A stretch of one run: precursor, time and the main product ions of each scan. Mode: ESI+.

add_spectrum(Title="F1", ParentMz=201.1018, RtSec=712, moz=[89.0344, 91.0498, 95.0652, 97.0017, 97.9293, 99.0115, 99.0552, 103.0555, 104.0475, 105.0587, 106.0629, 107.0495, 108.0530, 114.0272, 115.0486, 116.0566, 117.0545, 119.0470, 120.0447, 121.0621, 130.0620, 131.0468, 132.0486, 132.1114, 135.0567, 139.0514, 148.0672, 161.0707], relInt=[25.6, 72.4, 36.5, 21.7, 30.1, 17.7, 16.7, 95.1, 44.8, 87.7, 40.9, 100.0, 25.6, 27.6, 60.6, 23.6, 58.1, 73.4, 82.8, 27.1, 22.2, 36.0, 28.1, 22.2, 20.2, 19.7, 26.6, 18.7])

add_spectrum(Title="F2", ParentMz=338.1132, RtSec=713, moz=[98.0512, 101.9333, 107.0534, 114.0634, 116.0436, 120.0392, 128.0597, 129.0624, 130.0641, 135.0219, 136.0471, 155.0563, 173.0709, 183.1056, 201.0700, 258.1019, 261.1183, 266.0947, 276.1303, 286.0929, 289.0613, 292.0765, 302.0914, 304.0811, 320.1075, 321.1525, 321.2499, 322.0860], relInt=[36.9, 43.5, 41.0, 43.5, 37.7, 100.0, 39.3, 45.9, 98.4, 36.9, 43.5, 41.8, 54.9, 40.2, 97.5, 52.5, 49.2, 37.7, 39.3, 36.9, 78.7, 39.3, 49.2, 39.3, 82.0, 54.1, 39.3, 39.3])

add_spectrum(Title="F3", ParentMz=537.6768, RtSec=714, moz=[93.0686, 100.0774, 107.0848, 120.0408, 161.0662, 271.0582, 278.1022, 281.1192, 309.0721, 325.1429, 327.1889, 329.0918, 348.1018, 354.0964, 357.1245, 358.1124, 359.1958, 362.1039, 369.1281, 401.1849, 447.1395, 456.1985, 502.2631, 517.2994, 518.1387, 519.1831, 535.3002, 536.1484], relInt=[23.1, 36.3, 25.2, 49.1, 23.1, 28.2, 25.6, 26.5, 27.8, 26.9, 38.9, 31.2, 33.3, 24.4, 57.3, 23.9, 24.8, 28.6, 25.6, 26.9, 41.5, 32.1, 31.6, 23.9, 75.2, 38.5, 36.3, 100.0])

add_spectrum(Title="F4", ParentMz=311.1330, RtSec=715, moz=[91.0461, 94.0655, 97.0592, 103.0521, 104.0419, 107.0660, 108.0441, 109.0068, 115.0424, 117.0488, 120.0419, 132.0493, 135.0430, 146.0594, 228.0541, 263.0775, 264.0807, 270.1078, 281.0895, 282.0856, 291.0739, 292.0804, 292.9550, 293.1373, 293.2727, 294.1417, 309.0997, 309.1426], relInt=[10.7, 6.4, 6.3, 7.2, 7.2, 10.7, 10.8, 7.2, 6.0, 7.9, 14.1, 9.8, 6.6, 12.8, 6.8, 100.0, 41.7, 10.8, 57.4, 26.6, 16.9, 8.6, 6.1, 6.4, 6.4, 10.2, 59.7, 92.8])

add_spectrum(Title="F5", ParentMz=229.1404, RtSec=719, moz=[86.0482, 93.0532, 94.0618, 95.0630, 96.0724, 99.0159, 104.0473, 105.0669, 107.0487, 107.9555, 108.0540, 109.0778, 110.0879, 112.0726, 115.0482, 117.0605, 119.0570, 121.0720, 122.0037, 122.0818, 123.0883, 125.1149, 127.0469, 129.0463, 129.9956, 135.0822, 167.0695, 172.1120], relInt=[1.8, 1.5, 9.2, 11.7, 3.9, 2.4, 3.8, 3.5, 100.0, 2.3, 14.7, 3.8, 2.4, 2.3, 5.0, 2.9, 1.9, 54.5, 1.3, 97.8, 18.2, 1.5, 1.9, 2.0, 1.9, 1.2, 1.9, 2.0])

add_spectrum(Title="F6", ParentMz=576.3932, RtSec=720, moz=[108.0765, 111.0462, 123.0356, 151.1337, 265.1200, 271.0667, 272.0828, 273.0650, 279.0945, 281.1188, 285.0820, 299.0877, 300.1106, 315.1048, 326.1826, 340.1068, 360.1801, 378.3049, 383.0939, 409.1442, 438.1417, 485.1706, 499.1964, 544.3442, 558.3680, 573.2271, 574.2233, 576.3846], relInt=[2.6, 1.4, 1.1, 1.3, 1.2, 1.2, 1.6, 1.2, 1.2, 1.2, 1.5, 1.8, 1.2, 1.2, 1.4, 1.2, 1.5, 1.2, 1.4, 1.3, 1.2, 1.4, 1.2, 2.7, 7.8, 1.2, 2.6, 100.0])

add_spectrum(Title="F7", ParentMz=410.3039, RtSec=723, moz=[98.0933, 121.0730, 272.0882, 273.0906, 274.0996, 279.1016, 279.2004, 288.0826, 298.1307, 313.0798, 328.1429, 334.0798, 349.0824, 364.1496, 366.2549, 372.2546, 376.1328, 380.2301, 392.1538, 393.1016, 394.2905, 395.3040, 396.2816, 397.2985, 400.1422, 408.1891, 408.2784, 410.3021], relInt=[14.8, 1.5, 1.0, 1.7, 1.0, 1.6, 1.0, 1.0, 1.0, 1.0, 0.9, 0.8, 1.0, 0.8, 1.5, 1.3, 1.0, 0.9, 1.7, 1.4, 1.5, 1.6, 1.0, 1.1, 0.8, 3.4, 1.2, 100.0])

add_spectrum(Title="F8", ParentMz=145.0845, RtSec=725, moz=[98.0002, 112.0152, 113.0257, 114.0360, 115.0320], relInt=[38.8, 28.7, 100.0, 40.3, 27.9])

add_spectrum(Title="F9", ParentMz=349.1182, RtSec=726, moz=[92.0446, 95.0837, 99.0743, 105.0751, 109.0279, 109.0991, 120.0421, 121.0436, 135.0970, 136.0630, 137.0234, 138.0540, 255.1190, 261.1685, 263.0822, 267.0765, 269.1224, 277.2064, 278.2138, 284.2236, 290.0630, 291.0826, 301.0958, 314.0670, 330.1172, 331.0853, 347.0986, 349.1135], relInt=[7.0, 4.0, 2.3, 2.3, 2.1, 7.3, 100.0, 6.5, 2.2, 2.0, 2.2, 7.8, 2.4, 2.0, 2.1, 2.0, 2.1, 2.4, 2.1, 2.5, 2.2, 3.4, 3.1, 2.0, 3.1, 3.7, 3.3, 46.2])

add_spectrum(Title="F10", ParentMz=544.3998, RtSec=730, moz=[98.0915, 120.0433, 278.1017, 279.1035, 301.0795, 318.1060, 325.1060, 335.0949, 353.2404, 354.2693, 371.2513, 372.1612, 389.2655, 391.0943, 398.3374, 399.3438, 400.3394, 407.1385, 409.1134, 509.2154, 524.1597, 526.1541, 528.2748, 529.1699, 529.3000, 542.1708, 542.3671, 544.3956], relInt=[7.1, 1.7, 1.8, 1.0, 0.9, 0.9, 0.8, 1.0, 1.3, 1.1, 2.0, 1.1, 1.3, 0.8, 34.4, 8.5, 1.0, 1.0, 1.0, 1.2, 0.9, 0.9, 0.9, 1.0, 1.1, 2.9, 1.2, 100.0])

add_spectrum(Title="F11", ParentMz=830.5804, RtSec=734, moz=[105.0663, 271.1675, 307.2385, 308.2356, 317.2246, 325.2479, 326.2538, 335.2383, 336.2430, 353.2457, 354.2460, 355.2499, 371.2594, 372.2688, 389.2654, 390.2618, 407.2776, 408.2808, 409.2839, 424.1834, 424.3011, 425.1496, 425.3108, 428.1700, 429.2567, 745.3499, 763.4078, 764.3676], relInt=[1.8, 1.8, 3.9, 2.8, 2.7, 13.3, 2.3, 5.3, 1.8, 24.9, 7.8, 2.6, 14.6, 6.4, 15.7, 4.8, 100.0, 47.8, 10.5, 1.8, 23.6, 2.7, 13.1, 1.6, 4.1, 1.7, 2.1, 2.3])

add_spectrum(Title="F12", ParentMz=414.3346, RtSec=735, moz=[98.0939, 99.0461, 105.0670, 117.0708, 126.1211, 138.0528, 148.0728, 259.0771, 265.0556, 278.1051, 288.1303, 306.0439, 337.1004, 342.1393, 352.1639, 361.2072, 370.1883, 382.3128, 382.4590, 383.2983, 396.1644, 396.3175, 397.1394, 398.1325, 398.3177, 412.1608, 412.3208, 414.3343], relInt=[10.1, 0.7, 1.6, 0.9, 1.1, 0.7, 0.8, 0.9, 0.7, 2.2, 0.6, 0.6, 0.8, 0.7, 0.6, 1.0, 1.2, 2.2, 0.8, 1.5, 1.3, 0.9, 0.9, 0.7, 0.7, 1.2, 7.5, 100.0])

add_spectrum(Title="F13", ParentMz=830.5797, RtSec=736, moz=[120.0411, 297.1735, 307.2397, 317.2123, 325.2510, 326.2541, 335.2341, 336.2468, 353.2464, 354.2482, 371.2518, 372.2613, 373.2641, 382.1432, 389.2701, 390.2733, 407.2769, 408.2839, 409.2797, 424.1881, 424.3055, 425.3082, 469.2237, 737.3472, 765.3872, 781.3654, 783.3773, 795.3851], relInt=[3.2, 2.7, 4.7, 3.1, 11.4, 5.2, 4.9, 2.6, 23.9, 13.8, 18.4, 5.2, 4.5, 2.7, 16.1, 6.8, 100.0, 28.9, 4.2, 3.1, 17.2, 8.8, 3.5, 4.0, 2.9, 4.8, 2.7, 3.4])

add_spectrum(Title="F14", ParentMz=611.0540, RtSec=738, moz=[105.0600, 120.0388, 267.2004, 287.1083, 288.1519, 296.1548, 307.0991, 308.1041, 318.1121, 319.0936, 337.1528, 337.2303, 345.0751, 352.1942, 353.0884, 385.1408, 401.0894, 433.1234, 454.1182, 474.1740, 487.1594, 577.2252, 591.1891, 593.1770, 595.1683, 595.3137, 608.2269, 609.2035], relInt=[45.0, 74.5, 38.3, 36.9, 38.9, 48.3, 63.1, 39.6, 77.2, 51.0, 38.9, 45.6, 42.9, 39.6, 77.2, 46.3, 41.0, 61.1, 55.1, 47.0, 39.6, 42.9, 40.3, 44.3, 43.6, 51.0, 49.0, 100.0])

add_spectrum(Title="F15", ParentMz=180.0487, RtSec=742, moz=[91.0493, 92.9152, 95.0363, 100.0260, 100.0743, 103.0459, 104.0395, 105.0622, 108.0314, 109.0070, 109.0537, 111.0105, 115.0594, 118.0571, 120.0633, 121.0583, 129.0454, 136.0095, 137.0040, 138.0170, 143.8349, 146.0538, 149.0146, 167.0321, 180.0486], relInt=[63.3, 15.1, 8.7, 15.9, 23.1, 37.9, 14.8, 18.9, 14.8, 26.5, 28.8, 16.3, 33.0, 20.8, 14.4, 100.0, 17.4, 6.1, 10.2, 17.4, 6.1, 11.7, 2.7, 15.9, 42.0])

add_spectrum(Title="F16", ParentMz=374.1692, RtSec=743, moz=[91.0459, 105.0858, 122.0561, 125.0594, 147.1254, 252.1118, 257.1008, 263.2130, 264.1428, 271.1443, 273.7281, 274.0647, 277.1285, 312.1706, 315.2216, 322.1136, 326.1306, 328.1681, 332.0828, 339.2423, 340.1555, 342.1030, 342.3291, 343.1956, 354.1398, 355.2432, 359.1672, 372.1302], relInt=[40.9, 37.9, 39.4, 36.4, 39.4, 67.4, 32.6, 38.6, 39.4, 68.2, 38.6, 58.3, 37.9, 64.4, 32.6, 37.1, 43.9, 37.9, 42.4, 38.6, 36.4, 39.4, 38.6, 32.6, 52.3, 61.4, 32.6, 100.0])

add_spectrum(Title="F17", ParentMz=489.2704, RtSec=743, moz=[91.0511, 109.0907, 116.1027, 117.0583, 119.0626, 120.0436, 278.1040, 279.1560, 285.1213, 286.1260, 303.1299, 304.1383, 317.1363, 324.1143, 329.0935, 337.1041, 346.1693, 350.1035, 351.0973, 352.0887, 374.1679, 375.1688, 441.2466, 469.1121, 469.2633, 473.1367, 474.2451, 487.1598], relInt=[13.0, 3.8, 9.5, 5.8, 7.2, 6.1, 4.8, 3.2, 100.0, 15.0, 23.8, 3.0, 3.2, 3.2, 3.7, 3.9, 6.8, 3.0, 3.2, 3.1, 26.9, 5.0, 4.3, 4.2, 4.0, 3.6, 4.4, 3.3])

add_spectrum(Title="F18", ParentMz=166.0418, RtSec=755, moz=[93.0147, 94.0589, 96.0455, 103.0489, 105.0707, 106.0663, 106.1411, 107.0397, 108.8775, 114.9196, 121.0996], relInt=[5.8, 11.3, 4.1, 36.2, 100.0, 48.1, 2.0, 8.7, 6.7, 1.7, 10.1])

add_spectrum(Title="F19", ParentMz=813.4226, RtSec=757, moz=[109.0856, 313.1606, 353.2337, 368.1662, 371.1239, 371.2544, 389.2779, 390.2813, 397.1205, 400.1999, 407.1390, 407.2739, 408.1512, 408.2904, 413.1933, 429.2598, 450.2077, 673.3051, 674.2985, 763.3694, 764.3838, 765.3688, 778.3734, 795.4032, 796.4030, 797.4034, 798.4276, 813.4203], relInt=[4.4, 4.3, 6.7, 6.3, 4.7, 6.0, 4.7, 4.9, 5.1, 5.8, 3.9, 26.4, 5.0, 9.8, 3.9, 4.3, 3.8, 14.4, 15.5, 4.1, 5.1, 4.3, 4.5, 44.5, 100.0, 37.8, 9.4, 21.3])

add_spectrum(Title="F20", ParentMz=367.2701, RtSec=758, moz=[91.0505, 95.0022, 95.0852, 104.0388, 107.0922, 144.0731, 148.0388, 259.0842, 272.0994, 286.0574, 303.0744, 304.1415, 305.0987, 317.2080, 318.0941, 319.1074, 323.1346, 331.0975, 334.1269, 335.0843, 336.0966, 337.1340, 338.1302, 348.0845, 349.1263, 350.1263, 351.1425, 365.1206], relInt=[23.8, 17.5, 29.4, 26.6, 20.3, 19.9, 19.2, 27.3, 22.7, 17.5, 23.8, 24.8, 47.5, 20.3, 20.3, 100.0, 23.4, 35.7, 28.7, 20.6, 19.2, 30.1, 33.9, 35.3, 87.4, 24.5, 49.7, 63.6])

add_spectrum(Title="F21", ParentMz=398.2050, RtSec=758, moz=[103.0518, 116.0507, 119.0532, 120.0389, 134.0861, 158.0907, 259.0973, 263.1113, 266.0783, 267.1036, 282.1021, 290.1136, 298.0809, 299.0933, 306.1131, 308.1432, 315.0888, 319.1199, 323.0684, 326.2659, 332.2011, 352.1652, 363.0783, 378.1357, 380.1314, 382.1143, 383.1462, 396.3215], relInt=[9.4, 9.2, 8.9, 14.7, 8.7, 9.4, 9.4, 10.4, 8.5, 8.5, 9.7, 10.3, 13.1, 12.0, 27.4, 9.2, 9.9, 12.4, 8.7, 11.3, 9.0, 11.0, 21.4, 12.4, 14.3, 12.6, 10.6, 100.0])

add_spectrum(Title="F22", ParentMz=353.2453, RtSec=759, moz=[93.0677, 94.0593, 95.0804, 104.0484, 107.0655, 109.0954, 110.0008, 120.0679, 132.0501, 133.0205, 145.0656, 146.0545, 263.0723, 275.2148, 276.0980, 290.0623, 294.1132, 307.1254, 310.1093, 317.0981, 318.0740, 333.0796, 334.2100, 335.0977, 336.1089, 337.1051, 351.1606, 351.2783], relInt=[32.2, 32.2, 34.2, 57.0, 37.6, 32.9, 36.9, 37.6, 53.7, 32.2, 33.6, 63.1, 46.3, 34.2, 38.3, 41.6, 33.6, 87.9, 49.0, 77.2, 45.6, 50.4, 45.6, 96.7, 100.0, 60.4, 51.7, 53.0])

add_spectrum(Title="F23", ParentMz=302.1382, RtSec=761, moz=[92.0529, 94.0368, 97.0110, 105.0659, 109.0727, 116.1068, 120.0359, 128.0597, 132.0407, 135.0860, 140.0463, 141.0408, 148.0343, 158.0518, 198.0712, 255.1097, 259.1514, 265.1004, 266.1200, 271.1292, 282.1178, 283.1396, 284.1286, 285.0425, 285.1302, 286.1361, 300.1316, 302.1375], relInt=[6.9, 8.3, 6.6, 23.4, 20.0, 7.2, 14.5, 8.9, 27.9, 65.7, 7.6, 8.3, 9.8, 6.6, 6.6, 8.7, 6.7, 6.9, 49.3, 7.5, 8.0, 14.8, 100.0, 10.0, 26.8, 9.0, 7.6, 55.5])

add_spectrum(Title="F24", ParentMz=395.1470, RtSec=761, moz=[98.0912, 105.0689, 108.0417, 115.0468, 120.0367, 132.0519, 136.0470, 148.0346, 265.0769, 266.0856, 272.0949, 289.0872, 299.1273, 307.1026, 309.1048, 319.0777, 321.1085, 334.1017, 335.1082, 341.1995, 343.0508, 344.1365, 348.1175, 349.1286, 350.1431, 377.1152, 378.1702, 393.1844], relInt=[51.7, 20.4, 10.0, 13.5, 12.2, 9.0, 17.6, 9.3, 17.2, 11.1, 14.0, 9.3, 12.8, 12.8, 11.2, 10.9, 11.1, 11.5, 13.1, 8.3, 8.4, 13.7, 17.2, 44.3, 11.4, 38.6, 20.5, 100.0])

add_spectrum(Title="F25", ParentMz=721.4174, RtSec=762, moz=[105.0646, 109.0969, 115.0537, 284.1398, 291.0999, 291.1940, 293.2278, 300.0900, 306.1027, 312.1167, 316.0976, 322.1108, 325.1430, 331.1032, 338.1593, 352.1031, 364.0675, 386.1271, 407.1729, 415.1216, 429.1101, 433.1155, 475.0946, 496.1932, 542.1376, 587.1400, 669.3263, 719.2750], relInt=[45.8, 51.9, 45.0, 53.4, 63.4, 69.4, 45.0, 51.1, 64.1, 45.0, 74.0, 45.8, 47.3, 50.4, 58.8, 90.8, 61.0, 100.0, 47.3, 55.7, 58.8, 65.6, 51.1, 45.0, 58.8, 45.8, 55.0, 61.0])

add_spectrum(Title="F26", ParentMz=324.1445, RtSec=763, moz=[99.0420, 101.0527, 104.0479, 105.0337, 106.0313, 117.0703, 120.0517, 127.0739, 130.0602, 132.0432, 133.0465, 150.0541, 151.0626, 306.1220, 322.1762, 324.1459], relInt=[1.4, 1.1, 15.2, 15.8, 2.0, 1.1, 1.1, 1.2, 3.1, 100.0, 6.8, 25.0, 1.6, 1.1, 1.0, 8.1])

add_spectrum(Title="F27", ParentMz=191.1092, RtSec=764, moz=[91.0535, 93.0686, 103.0487, 105.0743, 107.0699, 109.0621, 110.0570, 116.8410, 117.0633, 120.0407, 132.0382, 135.0854, 150.1158, 155.9659, 163.1133], relInt=[90.3, 31.1, 38.8, 100.0, 26.2, 51.5, 32.0, 16.5, 44.7, 39.8, 46.6, 38.8, 54.3, 29.1, 29.1])

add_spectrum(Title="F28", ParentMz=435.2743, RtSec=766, moz=[95.0424, 105.0662, 107.0786, 120.0380, 121.0973, 133.1010, 273.1721, 283.0837, 288.1510, 289.0929, 298.1179, 301.0978, 313.2570, 315.1229, 322.2309, 349.1631, 355.2277, 357.2432, 358.2400, 359.2621, 367.2211, 385.2350, 399.0885, 403.2504, 405.2218, 418.1086, 419.2548, 422.2516], relInt=[17.1, 48.8, 17.7, 21.3, 26.8, 19.7, 18.2, 15.6, 20.0, 20.5, 21.6, 21.6, 25.2, 20.8, 19.7, 18.7, 24.2, 100.0, 32.2, 50.1, 49.6, 65.5, 23.6, 87.5, 17.9, 26.0, 20.0, 19.5])

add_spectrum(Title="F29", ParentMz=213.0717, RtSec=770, moz=[48.9368, 91.0473, 94.0776, 95.0461, 97.0338, 98.0607, 99.0584, 100.0677, 101.0573, 109.0805, 112.0776, 113.0291, 113.9127, 114.9408, 115.0513, 116.0478, 117.8906, 118.0281, 126.0351, 128.0402, 135.0820, 138.0531, 139.0819, 142.0697, 169.0804, 198.1662, 211.1572], relInt=[7.7, 22.7, 19.6, 15.0, 8.1, 20.0, 11.9, 11.5, 6.2, 13.1, 11.2, 16.1, 3.5, 3.8, 100.0, 26.5, 8.1, 15.4, 15.4, 21.9, 8.5, 8.1, 13.5, 19.6, 6.9, 8.5, 11.5])

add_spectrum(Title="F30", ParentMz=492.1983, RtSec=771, moz=[103.0537, 105.0638, 112.0710, 137.0612, 278.1020, 281.1509, 282.0907, 282.2030, 292.0279, 295.2412, 303.1008, 310.1095, 313.1000, 325.1044, 340.1526, 354.1025, 357.0949, 359.0641, 369.1480, 403.1233, 407.1299, 413.1707, 419.1604, 456.2270, 459.2190, 462.1113, 472.0862, 473.1711], relInt=[59.2, 69.4, 51.8, 100.0, 81.5, 64.8, 84.3, 76.9, 53.7, 52.8, 55.5, 51.8, 86.1, 75.0, 61.1, 66.7, 61.1, 57.4, 52.8, 63.9, 95.3, 65.7, 65.7, 70.4, 51.8, 74.1, 52.8, 58.3])

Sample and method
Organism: Streptomyces
Instrument: micrOTOF-Q II
Study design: Marine bacteria isolates were grown in A1 liquid medium and extracted with ethyl acetate for molecular networking. Isolates are annotated with insecticidal and cytotoxic activity and origin.
Material: bacterial culture extract
Medium: A1 liquid medium
Insecticidal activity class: A
Method: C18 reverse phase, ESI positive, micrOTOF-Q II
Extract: ethyl acetate
Data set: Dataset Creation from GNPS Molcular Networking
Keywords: Marine, Bacteria
Repository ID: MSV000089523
